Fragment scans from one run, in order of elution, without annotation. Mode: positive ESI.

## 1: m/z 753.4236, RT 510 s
strong (>30%): 94.0640 685.4341 686.4320
medium (5-30%): 173.1159 496.2753 584.8837 624.6485 663.4540 664.3403 678.4403 686.6981 687.4325 688.4758 692.4124 692.9350 712.3766 750.4999 751.8491

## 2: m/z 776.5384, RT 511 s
strong (>30%): 114.0909 439.1997 440.2095 495.2638 496.2705 551.3234 607.3893
medium (5-30%): 108.0786 109.0811 113.0705 327.0828 383.1338 552.3307 553.3167 663.4533 664.4460 665.4540 714.4713

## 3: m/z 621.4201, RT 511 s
strong (>30%): 621.4155
medium (5-30%): 179.1037 240.9587 273.1714 277.0903 296.2015 432.1472 476.1199 490.7671 564.7795 579.2892 583.0367 591.3760 618.4376 618.4853 619.4139 619.4856 619.8969

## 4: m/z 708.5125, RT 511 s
strong (>30%): 383.1390 399.7473 439.1946 495.2626 551.3293 552.3163 553.3409 607.3715 607.4091 608.4011 663.4491 687.4600 687.4711 705.4828
medium (5-30%): 273.7079 420.4638 496.2597 591.3615

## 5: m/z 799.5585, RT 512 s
strong (>30%): 136.1104 137.1086
medium (5-30%): 120.0775 122.0925 134.0947 136.0176 138.1084 608.4039 781.5646
weak (<5%): 58.0870 86.8982 122.0800 135.0928 140.1054 495.2573 744.4938 795.5209 796.5026

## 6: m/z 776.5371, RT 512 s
strong (>30%): 439.1986 495.2628 496.2424 497.2759 551.3218 552.3207 607.3870 608.3957 663.4523
medium (5-30%): 108.0792 115.0762 116.1055 163.1191 227.2018 365.2280 383.1412 440.2039 664.4467

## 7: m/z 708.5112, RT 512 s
strong (>30%): 108.0758 383.1336 384.1380 439.1998 495.2659 496.2757 551.3207 552.3266 552.3410 607.3890 609.3879 617.3226 647.4167 665.3358 675.9178 687.4694 688.8121 706.4936

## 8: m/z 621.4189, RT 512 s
strong (>30%): 621.4153
medium (5-30%): 69.9036 233.1809 242.9557 279.7238 344.2998 421.2804 513.2736 539.2802 546.5940 573.3259 577.3315 584.3110 603.6511 618.5991 618.8863 619.3928 619.4453

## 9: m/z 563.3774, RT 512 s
strong (>30%): 561.3981 563.3722
medium (5-30%): 159.1147 178.9838 213.1046 214.1141 242.8657 243.0581 290.7731 312.9218 331.2122 337.1028 339.1194 370.2548 407.3883 475.8159 518.1326 559.4188

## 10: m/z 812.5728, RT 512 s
strong (>30%): 150.1260 151.1252
medium (5-30%): 46.9946 120.0793 146.0942 147.0890 148.0883 149.1119 150.1533 151.0350 152.0544 153.1116 438.3842 440.1948 551.3148 685.4189 809.0627 809.5161

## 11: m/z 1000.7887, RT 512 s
strong (>30%): 344.2935
medium (5-30%): 278.1548 338.2659 338.3410 340.1250 340.3551 341.2635 341.3582 342.2654 439.2051 495.2660 496.2653 551.3230 552.3257 607.3834 608.3911 663.4623 664.4574

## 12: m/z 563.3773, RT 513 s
strong (>30%): 449.2252 563.3754
medium (5-30%): 149.0139 167.0367 171.1155 243.0641 258.1905 312.3197 337.1096 372.2753 376.7979 387.2000 393.1540 403.2766 523.4011 538.3650 561.3610 561.3943

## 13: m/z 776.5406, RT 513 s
strong (>30%): 109.0760 383.1299 384.1319 439.2000 495.2605 496.2635 607.3873 608.3915
medium (5-30%): 108.0787 114.0868 140.0771 147.1127 248.1140 440.1318 440.2036 551.3299 609.3925 663.4478

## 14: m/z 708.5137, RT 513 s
strong (>30%): 383.1388 439.1976 495.2630 551.3301 607.3904 647.3812 705.4906
medium (5-30%): 248.2050 274.1294 440.2127 440.2571 474.2625 589.3878 608.3856 664.3168 669.4539 688.4438 705.3967

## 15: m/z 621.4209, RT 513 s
strong (>30%): 621.4168
medium (5-30%): 138.1286 180.0691 216.8252 259.1605 311.3005 313.7037 344.0707 445.1906 525.3473 547.3478 582.8536 583.3297 608.3986 618.4463 619.1929 619.4036 619.9113

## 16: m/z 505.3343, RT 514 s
strong (>30%): 160.0802 172.0619 205.1861 297.2539 302.2021 344.7836 372.2257 421.2311 457.2613 465.3194 502.3402 503.3124 503.4200 505.3330
medium (5-30%): 173.1288 280.1599 287.1492 502.3918

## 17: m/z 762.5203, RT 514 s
strong (>30%): 100.0767 100.1146 102.1244 313.1927 380.8112 439.2029 440.1960 488.8593 495.2621 496.2713 541.2136 551.3063 607.3831 685.4289 709.3370 725.3718 726.4082 760.5018

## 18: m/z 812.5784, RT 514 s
strong (>30%): 150.1251
medium (5-30%): 101.0728 132.0608 134.0905 135.1068 136.0986 141.1368 147.0880 148.1110 149.1075 151.1241 152.1416 439.2122 495.2689 551.3155 552.4025 685.4258 810.5500

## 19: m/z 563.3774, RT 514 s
strong (>30%): 561.3488 561.3907 563.3693
medium (5-30%): 97.1043 123.1117 163.1086 175.1115 206.1049 215.1751 218.9992 231.2060 271.1383 337.1021 338.1115 399.2213 489.3121 524.3160 560.4255

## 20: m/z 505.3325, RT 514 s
strong (>30%): 119.0925 223.0888 260.1288 331.1934 381.1876 465.3274 468.5445 503.3401 505.3276
medium (5-30%): 310.1598 347.1748 421.2183 428.8507 465.2930 467.4637 502.3434 503.3130 503.4330

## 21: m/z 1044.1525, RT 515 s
strong (>30%): 647.4217 691.4076 691.9100 692.4122 692.9125 693.4102 722.3680
medium (5-30%): 376.2528 383.1682 579.0676 591.3486 648.4268 662.4402 693.9130 700.4153 720.3756 721.3945 722.3270

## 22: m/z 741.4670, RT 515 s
strong (>30%): 439.1991 495.2637 496.2653 497.2900 551.3243 607.3809 685.4408 738.4789
medium (5-30%): 157.1221 258.2670 319.9919 413.3428 440.1982 608.3708 686.4080 686.4444 701.3891 739.4480

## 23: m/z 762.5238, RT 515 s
strong (>30%): 104.0742 104.1006 213.1400 239.8318 302.1360 383.1369 439.2008 441.2260 447.3133 495.2654 496.2501 551.3228 552.3555 607.3900 664.4496 709.3329 719.4943 725.3612

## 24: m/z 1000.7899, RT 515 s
strong (>30%): 336.2092 338.2525 341.2706 383.1464 439.1991 495.2672 496.2605 551.3275 552.3247 607.3832 608.4046 663.4477 664.4561
medium (5-30%): 152.1056 337.2775 339.2873 341.3522 492.7877

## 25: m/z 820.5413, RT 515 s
strong (>30%): 158.0932 162.1240 685.4308 686.4284
medium (5-30%): 92.0563 146.0979 157.9566 159.0941 161.1076 163.1289 247.8222 329.0670 477.7968 548.9734 776.0640 779.5389 817.0397 819.0389

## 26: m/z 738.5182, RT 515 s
strong (>30%): 209.0270 350.3343 426.8868 439.1963 495.2617 496.2540 551.3181 551.3506 607.3949 608.3812 609.3654 644.9315 648.4189 685.4360 719.4635 727.3759 736.5095 736.6707

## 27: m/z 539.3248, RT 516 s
strong (>30%): 443.2351 497.2747 498.2660 537.3281
medium (5-30%): 108.1191 122.0957 147.1294 240.1309 283.0521 300.2293 301.0541 344.6649 401.2043 419.8632 440.0311 442.2216 465.2458 539.3220

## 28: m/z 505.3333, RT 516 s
strong (>30%): 505.3292
medium (5-30%): 53.0305 123.0786 125.0540 169.0232 173.1312 303.3031 307.2432 355.2317 421.1938 435.2219 457.2990 459.2633 465.2974 502.1770 502.3376 503.3179 503.4312

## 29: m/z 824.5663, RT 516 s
strong (>30%): 158.0931 161.1062 162.1250 163.1238 164.1405 685.4281 686.4354
medium (5-30%): 88.9904 101.0587 147.0908 159.0950 439.1917 495.2538 496.8699 686.4908 687.4315 821.9295 822.6009

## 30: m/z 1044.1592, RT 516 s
strong (>30%): 647.4254 691.4125 691.9125 692.4072 692.9131 693.4055
medium (5-30%): 336.3132 591.3379 648.4263 662.4578 664.3158 704.3408 720.3762 721.3693 722.3605 723.3773 727.3652 753.3732

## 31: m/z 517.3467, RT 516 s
strong (>30%): 163.1467 191.0953 251.0440 307.1064 363.1755 364.1648 515.3457
medium (5-30%): 137.0382 233.0326 245.8490 252.0514 273.7864 283.0487 299.0597 308.0881 364.1949 385.9746 515.4348

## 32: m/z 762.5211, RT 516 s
strong (>30%): 495.2681 496.2744 551.0881 551.3334 607.3855 608.4090 663.4623 725.3791 726.3777
medium (5-30%): 102.1245 415.9611 422.9030 439.2066 498.0730 513.2725 554.3683 709.3344 719.5063

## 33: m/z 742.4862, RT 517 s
strong (>30%): 439.2064 495.2617 685.4278
medium (5-30%): 229.1315 249.0520 295.3007 383.1400 408.2598 440.2042 441.2035 496.2472 497.2747 551.3249 618.3950 686.4086 686.4377 739.5074 742.4858

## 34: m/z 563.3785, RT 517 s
strong (>30%): 563.3723
medium (5-30%): 103.0171 226.1498 232.8679 235.8510 325.1724 393.1526 399.8705 449.0459 449.2146 454.1979 463.2824 545.3242 560.3935 560.4830 561.0250 561.3442 561.4027

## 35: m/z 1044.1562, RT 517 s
strong (>30%): 691.4101 691.9143 692.4082 692.9026 693.4129
medium (5-30%): 384.3281 385.2852 386.2960 428.7195 535.2951 647.4210 648.4309 663.3195 663.4246 665.2962 693.9197 701.4045 720.3705

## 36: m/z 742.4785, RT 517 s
strong (>30%): 383.1381 439.2011 495.2629 551.3258 552.3218 552.3652 607.3901 608.3754 663.4478 685.4247 686.4336
medium (5-30%): 383.1766 384.1366 432.3953 439.2639 497.2613 557.8661 742.4815

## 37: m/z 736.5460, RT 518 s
strong (>30%): 395.1481 407.3560 439.1987 472.5218 495.2620 551.3336 607.3774 608.4086 609.4204 647.4202 648.4067 648.4366 649.4280 659.2963 663.4394 692.8715 721.3506 734.5416

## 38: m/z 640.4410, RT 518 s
strong (>30%): 115.1103 122.0971 289.1427 590.3549 636.9005 640.4400
medium (5-30%): 179.1809 271.1421 271.2076 327.1783 361.2674 417.2171 453.8374 500.4265 583.5076 628.7391 637.8854 638.4385

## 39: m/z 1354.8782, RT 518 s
strong (>30%): 647.4203 691.4072 691.9120 692.4072 692.9098
medium (5-30%): 576.1936 648.4145 661.1938 663.4759 690.9396 691.3111 693.4018 693.9512 705.3282 720.3764 1022.6201 1024.1177 1035.6814

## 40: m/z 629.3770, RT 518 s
strong (>30%): 121.0316 627.4125 629.3693
medium (5-30%): 97.0966 142.9112 157.1025 237.0999 254.0117 390.2535 482.1803 487.0527 487.2240 563.3729 564.3918 579.4809 626.0721 626.3850 627.7266

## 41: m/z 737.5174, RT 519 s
strong (>30%): 130.1602 231.9698 368.0865 403.7488 409.7661 439.1935 454.6521 471.7219 495.2687 546.8501 551.3158 552.3357 607.3848 663.4439 685.4802 734.4213 735.4508 735.4898

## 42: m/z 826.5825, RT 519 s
strong (>30%): 161.1053 162.1273 164.1403 165.1352 685.4375
medium (5-30%): 121.0710 132.9063 134.0953 157.1050 158.1020 163.1188 164.0508 165.1105 439.1942 607.3968 686.4459 822.5533 823.5347

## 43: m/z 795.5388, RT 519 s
strong (>30%): 134.0965 136.1105 137.1077
medium (5-30%): 106.0682 129.9831 133.0716 135.0003 135.9711 137.0035 440.2075 551.3212 607.3926 663.4496 686.4359 687.4388 793.5396 793.8658 795.5406

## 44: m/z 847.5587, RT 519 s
strong (>30%): 185.1063 186.0902 186.1243 187.1253 188.1074 188.1445 189.1379 845.0959
medium (5-30%): 133.0830 184.1101 184.1699 187.0921 190.1250 495.2708 844.0619 844.5621 845.0791 845.5692

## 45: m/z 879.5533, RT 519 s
strong (>30%): 214.1397 215.1237 217.1030 218.1039
medium (5-30%): 121.9685 123.1473 137.1783 137.8412 149.9363 158.0244 213.1390 214.1547 214.2497 215.0869 216.1275 217.1567 685.4431 698.4681

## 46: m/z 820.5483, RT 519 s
strong (>30%): 158.0946 161.1045 685.4294 686.4378
medium (5-30%): 143.0742 147.0959 157.0764 159.0949 160.1072 161.2105 162.0912 162.1277 163.1330 303.1408 553.3109 607.3931 688.4354 817.8563

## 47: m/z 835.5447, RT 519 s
strong (>30%): 172.1118 175.1225 176.1417
medium (5-30%): 76.9334 123.8374 135.0952 146.1030 171.0965 173.0764 173.1099 173.1683 174.1215 177.0929 178.1217 244.1578 685.4328 686.4409 787.5134

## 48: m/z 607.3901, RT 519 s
strong (>30%): 101.0569 157.1300 211.2144 298.0920 309.0398 324.3906 327.0728 328.0762 360.3073 383.1387 439.2033 440.2102 493.2838 495.2668 496.2726 581.0488 604.4365 605.4108

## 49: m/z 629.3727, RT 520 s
strong (>30%): 629.3677
medium (5-30%): 145.1205 149.1281 150.1946 162.1240 242.1464 370.2277 373.2209 376.2070 378.2713 403.1847 461.2622 495.2790 535.3535 600.0421 626.4143 626.8935 627.8707

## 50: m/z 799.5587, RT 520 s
strong (>30%): 136.1111 137.1074
medium (5-30%): 73.8827 134.0947 136.0173 138.1080 139.0542 140.1336 212.1380 292.1729 377.2655 439.1951 551.3275 552.3540 570.4457 772.4871 795.5393 797.5342

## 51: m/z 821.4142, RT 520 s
strong (>30%): 158.0956 161.1047 162.1250 685.4333 686.4328
medium (5-30%): 113.9026 139.0823 145.0874 155.1525 156.1447 157.0791 159.0960 161.0823 161.9390 164.1384 255.2295 607.3899 687.4351

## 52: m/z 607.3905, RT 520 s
strong (>30%): 230.0244 327.0756 383.1433 439.2023 495.2656 496.2702 551.3158 605.4180
medium (5-30%): 221.0810 308.1234 328.0860 398.8640 412.8497 523.2644 537.2664 538.3419 603.8853 604.4652

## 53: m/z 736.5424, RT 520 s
strong (>30%): 175.1302 185.0956 215.1461 376.2379 439.1988 551.3137 607.3896 647.4175 648.4130 692.4172 692.9340 693.3900 699.9042 700.4625 706.1263 733.5208 734.4442 734.5349

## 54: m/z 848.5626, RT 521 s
strong (>30%): 185.1056 186.0901 186.1242 189.1355 685.4252
medium (5-30%): 144.9695 155.0583 172.1194 184.1096 184.1637 188.1094 190.1565 495.2585 607.3701 620.0599 686.4348 764.5414 845.0794

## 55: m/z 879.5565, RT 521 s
strong (>30%): 213.1371 214.1556 215.1232 217.1027
medium (5-30%): 103.9525 117.9075 129.9875 147.8329 213.1081 215.1532 216.0902 216.1333 218.1011 219.0872 220.2066 222.1555 561.3549 685.4290

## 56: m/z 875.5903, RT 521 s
strong (>30%): 211.1264 213.1398 214.1546 215.1222 217.1042
medium (5-30%): 112.9825 145.8167 166.9158 184.1005 210.1228 212.1427 213.1033 213.7791 215.0177 215.1571 437.2802 685.4289 788.6077

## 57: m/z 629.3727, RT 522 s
strong (>30%): 629.3719
medium (5-30%): 122.0915 197.7870 241.1162 249.1090 265.9527 268.9799 283.2676 348.1774 388.8705 393.1763 421.2108 509.3083 527.3567 563.3790 564.4104 582.3878 627.4143

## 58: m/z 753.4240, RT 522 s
strong (>30%): 94.0628 685.4343 686.4357 709.3763 711.3817
medium (5-30%): 482.8053 584.3829 607.3830 687.4372 694.3473 704.4404 710.1415 710.3733 711.1284 712.3751 722.7786 749.5076 750.4986

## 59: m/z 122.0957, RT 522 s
strong (>30%): 46.9168 62.9071 67.0412 84.0478 106.0620 107.0719 122.0991
medium (5-30%): 61.0595 92.0450 106.1210 107.0539 117.0532

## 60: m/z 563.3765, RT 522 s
strong (>30%): 563.3724
medium (5-30%): 177.1644 184.8819 188.1383 215.8007 226.9377 228.9873 271.3125 303.7023 322.2502 327.2682 419.3257 435.7044 521.3541 523.4331 539.3679 561.3408 561.3959

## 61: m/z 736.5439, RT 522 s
strong (>30%): 174.9354 191.0296 228.9511 247.0837 276.2029 439.1989 495.2540 496.7909 518.6535 551.3118 552.3369 607.4124 647.4221 691.4308 705.7988 719.5021 734.5281 734.7986

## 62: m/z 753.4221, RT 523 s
strong (>30%): 94.0637 685.4376 686.4368 693.3586 709.3770 710.3800 711.3807 712.3830
medium (5-30%): 91.0434 334.0623 496.2639 679.4940 687.4224 696.3383 709.4612 713.3827 729.7153 751.4750

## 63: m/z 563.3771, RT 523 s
strong (>30%): 561.4000 563.3781
medium (5-30%): 49.0511 94.0612 95.0871 122.0961 175.1437 268.0639 407.4090 448.4353 453.3930 471.2816 497.4041 521.3732 525.4167 538.3984 559.9752 561.8513

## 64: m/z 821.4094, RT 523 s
strong (>30%): 158.0950 161.1067 685.4351 686.4371
medium (5-30%): 144.1872 146.0827 156.0765 159.0981 161.0155 162.0838 162.1238 164.1063 257.1112 305.1545 436.2288 451.1749 725.8117 747.1039

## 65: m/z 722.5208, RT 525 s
strong (>30%): 685.4342
medium (5-30%): 383.1415 439.2014 495.2630 496.2715 551.3251 607.3837 686.4391
weak (<5%): 327.0831 440.2076 552.3249 608.3898 703.4595 720.4901

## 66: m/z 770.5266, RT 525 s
strong (>30%): 108.0800 109.0753
medium (5-30%): 90.0906 151.0548 175.8477 179.0016 362.9180 369.1951 438.2973 495.2634 496.2779 551.3246 607.3859 638.5803 685.4402 686.4402 715.4407 768.8043

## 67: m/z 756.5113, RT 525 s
strong (>30%): 93.0600 94.0628 137.1039 551.3047 685.4393 696.3483 712.3815 713.3913 754.4681
medium (5-30%): 92.0528 111.0070 240.1903 299.0209 359.0205 384.4094 460.5368 463.9517 753.0074

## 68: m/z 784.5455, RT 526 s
strong (>30%): 122.0953
medium (5-30%): 107.0694 123.0940 124.0873 125.0895 383.1330 439.2082 495.2651 496.2640 551.3267 607.3954 781.1863 781.2043 782.1797
weak (<5%): 53.9872 69.9086 265.9626 663.4590

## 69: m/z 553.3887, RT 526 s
strong (>30%): 313.1840 441.2123 497.2718 498.2802 551.3445 551.3793
medium (5-30%): 229.2044 256.2277 259.2346 299.3390 315.1229 344.1745 369.1949 425.2199 483.4445 499.2877 550.6247 551.4319

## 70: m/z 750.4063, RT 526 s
strong (>30%): 685.4336 709.3795 710.3774 711.3771 712.3831
medium (5-30%): 219.0970 315.0557 351.0732 387.2262 528.7705 653.2885 683.0158 693.3391 693.3549 694.3558 695.3535 696.3384 713.3839

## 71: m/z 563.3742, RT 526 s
strong (>30%): 561.3957 563.3738
medium (5-30%): 115.0805 158.9708 161.1247 164.1529 173.0767 173.1212 226.1620 226.9589 270.7622 295.2022 337.0884 344.3296 447.2682 521.3637 521.4001 561.8595

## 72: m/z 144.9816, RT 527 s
strong (>30%): 103.9546 104.0541 121.9651 131.9603 133.9621
medium (5-30%): 84.1007 105.9524 123.9615 131.0564

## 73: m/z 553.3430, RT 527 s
strong (>30%): 441.2162 497.2760 498.2805
medium (5-30%): 133.0830 230.1514 277.2029 298.3474 299.3459 310.2971 313.1752 442.2121 498.1139 499.2699 511.3857 550.3406 550.5378 550.6144 551.3615

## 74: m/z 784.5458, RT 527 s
strong (>30%): 122.0944
medium (5-30%): 107.0746 122.0322 123.0964 124.0861 158.9678 175.1339 216.9074 439.2092 495.2597 548.8718 551.3226 592.3394 663.4644 780.5521 781.1932 781.5273 782.1813

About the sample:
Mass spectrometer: maXis
Study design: A library of known pharmacologically active compounds was pooled by plate row and analysed by LC-MS/MS to build reference spectra for a spectral library. Each run holds a pool of compounds from one library stock plate, with no biological comparison.
Extract: methanol
Run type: standard
Dose: 10 µM
Project: NIH Pharmacologically Active Library
